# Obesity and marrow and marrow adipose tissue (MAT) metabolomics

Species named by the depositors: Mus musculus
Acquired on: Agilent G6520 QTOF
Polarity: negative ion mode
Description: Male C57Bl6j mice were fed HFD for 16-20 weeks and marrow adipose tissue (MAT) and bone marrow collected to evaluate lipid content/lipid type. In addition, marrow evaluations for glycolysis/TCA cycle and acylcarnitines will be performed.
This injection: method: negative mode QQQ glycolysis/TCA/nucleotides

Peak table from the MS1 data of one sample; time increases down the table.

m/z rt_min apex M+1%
546.065 13.47 5.5e2 -
766.075 13.47 5.5e2 -
704.091 13.47 4.9e2 -
706.070 13.49 9.6e2 -
408.012 13.49 9.6e2 -
635.971 13.49 8.3e2 -
59.015 13.51 4.7e2 -
1081.119 13.52 7.2e2 -
282.253 13.52 3.7e2 -
724.063 13.54 1.0e3 -
325.022 13.54 5.2e2 -
644.032 13.56 7.4e2 -
671.943 13.56 5.4e2 -
793.993 13.56 4.9e2 -
724.069 13.57 7.0e2 -
620.998 13.57 6.2e2 -
579.018 13.57 5.5e2 -
306.074 13.57 4.9e2 -
272.886 13.61 5.7e2 -
564.046 13.61 5.1e2 -
119.036 13.62 8.6e2 -
121.039 13.62 3.5e2 -
795.998 13.62 3.5e2 -
396.868 13.64 4.3e2 -
198.953 13.67 6.6e2 -
312.906 13.67 6.4e2 -
874.113 13.67 4.3e2 -
168.988 13.69 3.6e2 -
341.033 13.69 3.4e2 -
258.920 13.71 7.8e2 -
345.089 13.71 7.1e2 -
330.920 13.71 4.8e2 -
473.271 13.71 3.7e2 -
671.948 13.71 3.4e2 -
233.924 13.72 1.0e3 -
289.910 13.72 5.3e2 -
458.221 13.72 3.2e2 -
327.016 13.74 8.9e2 -
269.246 13.74 3.5e2 -
227.202 13.75 6.0e2 -
444.243 13.75 5.3e2 -
270.901 13.75 4.8e2 -
543.065 13.75 3.4e2 -
130.087 13.77 5.0e2 -
176.045 13.77 4.0e2 -
530.309 13.77 3.9e2 -
279.235 13.79 9.0e2 -
253.220 13.79 5.6e2 -
241.214 13.79 4.3e2 -
635.355 13.79 4.1e2 -
116.071 13.80 9.4e2 -
270.956 13.80 8.9e2 -
540.261 13.80 6.9e2 -
529.291 13.80 5.6e2 -
248.042 13.80 4.8e2 -
388.129 13.80 4.7e2 -
192.990 13.82 8.0e2 -
488.275 13.82 7.1e2 -
462.272 13.82 4.2e2 -
276.048 13.82 3.8e2 -
738.028 13.82 3.4e2 -
515.280 13.84 5.8e2 -
136.891 13.84 4.6e2 -
663.336 13.84 4.4e2 -
326.921 13.84 4.1e2 -
527.278 13.84 3.2e2 -
472.246 13.85 5.2e2 -
502.266 13.85 4.0e2 -
327.019 13.87 9.6e2 -
778.022 13.87 4.6e2 -
347.088 13.87 4.1e2 -
490.283 13.87 3.9e2 -
380.976 13.87 3.7e2 -
272.883 13.89 5.5e2 -
270.897 13.89 4.3e2 -
635.362 13.89 3.7e2 -
257.927 13.89 3.6e2 -
473.274 13.89 3.4e2 -
501.264 13.90 7.7e2 -
253.217 13.90 6.2e2 -
112.051 13.90 5.7e2 -
173.959 13.90 5.2e2 -
294.889 13.90 4.8e2 -
274.052 13.94 8.8e2 -
116.971 13.94 4.6e2 -
365.885 13.94 3.5e2 -
248.046 13.94 3.1e2 -
316.062 13.95 4.0e2 -
474.246 13.95 3.4e2 -
268.901 13.97 8.7e2 -
198.957 13.97 5.5e2 -
289.909 13.97 5.4e2 -
130.087 13.97 5.0e2 -
529.287 13.99 5.9e2 -
341.033 13.99 4.7e2 -
314.906 13.99 3.2e2 -
472.254 14.02 5.6e2 -
407.282 14.04 4.6e2 -
504.292 14.04 3.8e2 -
294.891 14.04 3.8e2 -
418.227 14.04 3.6e2 -
531.287 14.04 3.1e2 -
168.991 14.05 2.9e2 -
327.015 14.07 1.1e3 -
503.274 14.07 8.1e2 -
253.220 14.07 4.7e2 -
331.098 14.07 4.4e2 -
227.199 14.09 5.9e2 -
329.094 14.09 5.0e2 -
268.900 14.10 1.1e3 -
309.100 14.10 5.7e2 -
529.296 14.10 5.4e2 -
235.919 14.10 4.5e2 -
311.166 14.10 3.2e2 -
664.110 14.12 6.7e2 -
663.334 14.12 5.1e2 -
698.084 14.12 4.3e2 -
727.359 14.12 3.3e2 -
598.013 14.14 9.2e2 -
290.905 14.14 7.1e2 -
198.953 14.14 6.0e2 -
317.095 14.14 4.0e2 -
153.870 14.14 3.1e2 -
287.912 14.15 9.3e2 -
141.017 14.15 6.3e2 -
471.943 14.15 5.6e2 -
700.067 14.15 4.1e2 -
517.280 14.15 3.9e2 -
352.860 14.15 3.5e2 -
136.889 14.17 6.5e2 -
346.876 14.19 1.0e3 -
684.082 14.20 1.1e3 33
168.988 14.20 5.4e2 -
421.225 14.20 2.8e2 -
311.909 14.22 5.4e2 -
274.053 14.24 7.9e2 -
289.910 14.24 7.0e2 -
530.312 14.24 5.9e2 -
471.259 14.24 5.2e2 -
248.043 14.24 4.9e2 -
515.284 14.25 6.8e2 -
279.232 14.27 8.6e2 -
270.899 14.27 6.0e2 -
341.030 14.27 4.9e2 -
194.904 14.29 9.5e2 -
486.249 14.29 4.8e2 -
276.053 14.29 4.6e2 -
671.334 14.29 3.6e2 -
227.202 14.30 5.7e2 -
402.997 14.30 5.5e2 -
116.972 14.30 2.8e2 -
110.898 14.34 4.3e2 -
490.273 14.34 4.2e2 -
473.268 14.34 4.0e2 -
463.267 14.35 9.3e2 -
311.904 14.35 4.9e2 -
485.267 14.35 3.1e2 -
253.216 14.37 5.4e2 -
314.902 14.37 3.9e2 -
350.868 14.37 3.7e2 -
527.283 14.38 3.2e2 -
312.908 14.40 6.6e2 -
488.281 14.42 8.6e2 -
486.254 14.42 6.3e2 -
327.020 14.43 8.1e2 -
370.869 14.43 6.5e2 -
472.251 14.43 5.7e2 -
290.904 14.43 5.6e2 -
176.045 14.43 5.4e2 -
248.043 14.43 4.3e2 -
198.955 14.45 7.2e2 -
309.098 14.45 5.0e2 -
352.859 14.45 3.8e2 -
505.280 14.45 3.8e2 -
370.871 14.47 8.8e2 -
501.263 14.47 7.4e2 -
517.275 14.47 4.7e2 -
314.904 14.47 4.1e2 -
446.238 14.47 3.7e2 -
132.868 14.47 2.9e2 -
158.845 14.48 3.2e2 -
339.035 14.50 8.7e2 -
211.000 14.50 5.2e2 -
269.248 14.50 4.8e2 -
445.238 14.50 3.7e2 -
325.181 14.50 2.8e2 -
663.343 14.52 4.4e2 -
433.292 14.53 7.5e2 -
326.022 14.53 6.9e2 -
293.892 14.55 5.4e2 -
173.958 14.55 5.0e2 -
130.087 14.55 3.5e2 -
309.101 14.57 6.7e2 -
329.094 14.57 3.9e2 -
513.292 14.58 7.6e2 -
279.235 14.58 6.1e2 -
241.216 14.58 3.6e2 -
352.858 14.62 4.6e2 -
396.863 14.63 7.3e2 -
108.902 14.63 4.2e2 -
